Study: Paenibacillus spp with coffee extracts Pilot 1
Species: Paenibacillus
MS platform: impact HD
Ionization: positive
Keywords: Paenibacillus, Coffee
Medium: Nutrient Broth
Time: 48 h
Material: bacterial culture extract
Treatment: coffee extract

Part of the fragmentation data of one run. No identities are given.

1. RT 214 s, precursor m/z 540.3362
above 33% of base peak | 86.066, 245.171
8-33% | 207.095, 296.149, 199.162, 226.103, 268.152, 120.053, 329.164, 211.126

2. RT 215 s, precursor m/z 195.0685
above 33% of base peak | 138.042
8-33% | 195.069, 110.043, 123.016
below 8% | 109.012, 83.029, 137.045, 139.044

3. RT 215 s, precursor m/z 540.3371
above 33% of base peak | 86.065, 245.171
8-33% | 199.162, 296.149, 207.095, 268.151, 211.126, 155.059, 183.056, 120.054

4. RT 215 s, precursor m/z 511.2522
above 33% of base peak | 227.102, 255.098
8-33% | 228.105, 256.101, 283.096, 130.040, 229.138
below 8% | 70.032, 120.055, 86.066

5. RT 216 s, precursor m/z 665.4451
above 33% of base peak | 338.198, 451.286, 86.066, 423.291, 229.139, 310.202
8-33% | 211.127, 452.289, 183.129, 339.201

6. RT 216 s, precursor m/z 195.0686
above 33% of base peak | 138.042
8-33% | 195.068, 110.043, 123.017, 83.029
below 8% | 151.064, 109.012, 137.046, 154.050, 166.089

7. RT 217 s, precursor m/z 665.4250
above 33% of base peak | 338.198, 86.065, 451.287, 423.290, 211.127, 183.130, 229.139, 310.202
8-33% | 342.230, 452.290

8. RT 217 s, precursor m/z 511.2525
above 33% of base peak | 227.102, 255.099, 120.054, 86.066, 110.043
8-33% | 129.076, 221.111, 228.104, 84.050, 183.130

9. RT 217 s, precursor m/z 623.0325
above 33% of base peak | 540.004, 623.032, 477.985, 558.016
8-33% | 393.963, 475.990, 455.984, 413.970, 331.944, 415.966

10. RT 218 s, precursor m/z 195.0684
above 33% of base peak | 138.042
8-33% | 110.043, 195.068, 123.017, 125.045
below 8% | 83.029, 109.012, 151.063, 139.046, 154.052

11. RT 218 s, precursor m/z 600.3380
above 33% of base peak | 120.054
8-33% | 86.065, 229.139, 372.185, 116.043, 225.105, 70.031, 129.077, 121.057, 197.110

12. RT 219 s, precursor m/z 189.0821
above 33% of base peak | 145.053, 146.061, 189.082, 147.067
8-33% | 131.035, 132.044, 130.041, 118.039, 144.055, 95.020

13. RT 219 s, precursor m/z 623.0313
above 33% of base peak | 540.004, 623.031, 477.986
8-33% | 558.015, 393.964, 475.990, 455.983, 413.971, 331.944, 415.966

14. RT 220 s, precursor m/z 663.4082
above 33% of base peak | 229.139
8-33% | 322.166, 183.129, 230.142, 70.031
below 8% | 239.124, 323.169, 211.127, 439.285, 407.259

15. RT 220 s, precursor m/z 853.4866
above 33% of base peak | 183.130, 413.176, 385.179, 623.318, 595.323, 266.100, 211.126, 441.303, 510.232
8-33% | 324.217

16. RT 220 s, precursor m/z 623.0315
above 33% of base peak | 540.004, 623.032, 477.986
8-33% | 558.016, 475.990, 393.964, 455.983, 413.970, 415.966, 331.944

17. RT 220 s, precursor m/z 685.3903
above 33% of base peak | 685.390
8-33% | 572.304, 573.306
below 8% | 110.043, 86.066, 120.054, 229.138, 183.130, 475.248, 429.243

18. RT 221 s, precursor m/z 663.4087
above 33% of base peak | 229.138
8-33% | 322.166, 183.129, 70.032, 230.142
below 8% | 239.123, 211.127, 323.170, 86.066, 120.055

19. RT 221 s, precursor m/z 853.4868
above 33% of base peak | 183.129, 441.302, 211.126, 413.176, 385.180, 324.218
8-33% | 623.318, 266.101, 595.323, 217.118

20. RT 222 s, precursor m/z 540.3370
above 33% of base peak | 86.065, 120.054
8-33% | 296.149, 245.172, 183.128, 199.162, 110.043, 211.128, 129.076, 229.139

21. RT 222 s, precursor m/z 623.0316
above 33% of base peak | 540.004, 623.032, 477.986
8-33% | 558.015, 393.964, 475.990, 455.983, 413.971, 415.966, 331.944

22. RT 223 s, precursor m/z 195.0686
above 33% of base peak | 138.042
8-33% | 110.044, 195.069, 123.017, 125.045, 83.029
below 8% | 109.012, 139.045, 110.021

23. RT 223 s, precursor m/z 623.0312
above 33% of base peak | 540.004, 623.032, 477.985
8-33% | 558.016, 393.964, 475.989, 455.984, 413.970, 415.966, 331.945

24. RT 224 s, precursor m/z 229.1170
above 33% of base peak | 105.042, 125.045
8-33% | 103.026, 229.117, 106.046, 110.020, 182.076, 129.044, 144.059
below 8% | 200.051

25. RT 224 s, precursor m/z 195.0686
above 33% of base peak | 138.042
8-33% | 195.069, 110.044, 123.017
below 8% | 83.029, 125.046, 139.045, 109.011

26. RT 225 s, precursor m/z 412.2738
above 33% of base peak | 154.100, 182.098, 70.032
8-33% | 110.043, 155.103, 86.066, 120.054, 129.078, 410.153, 136.051

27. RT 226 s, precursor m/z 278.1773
above 33% of base peak | 191.066, 218.092, 117.043, 233.116, 205.083, 105.042, 91.024, 155.063, 203.067, 179.065

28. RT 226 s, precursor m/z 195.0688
above 33% of base peak | 138.042
8-33% | 195.069, 110.044, 123.017
below 8% | 83.030, 125.045, 139.045, 109.012

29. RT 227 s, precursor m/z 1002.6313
above 33% of base peak | 1002.629
below 8% | 293.174, 493.299, 574.366, 229.139, 758.450, 180.082, 760.463, 984.618, 687.410

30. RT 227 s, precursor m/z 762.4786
above 33% of base peak | 229.138, 183.129, 421.238
8-33% | 211.126, 70.032, 120.053, 439.287, 324.181, 230.142, 136.052
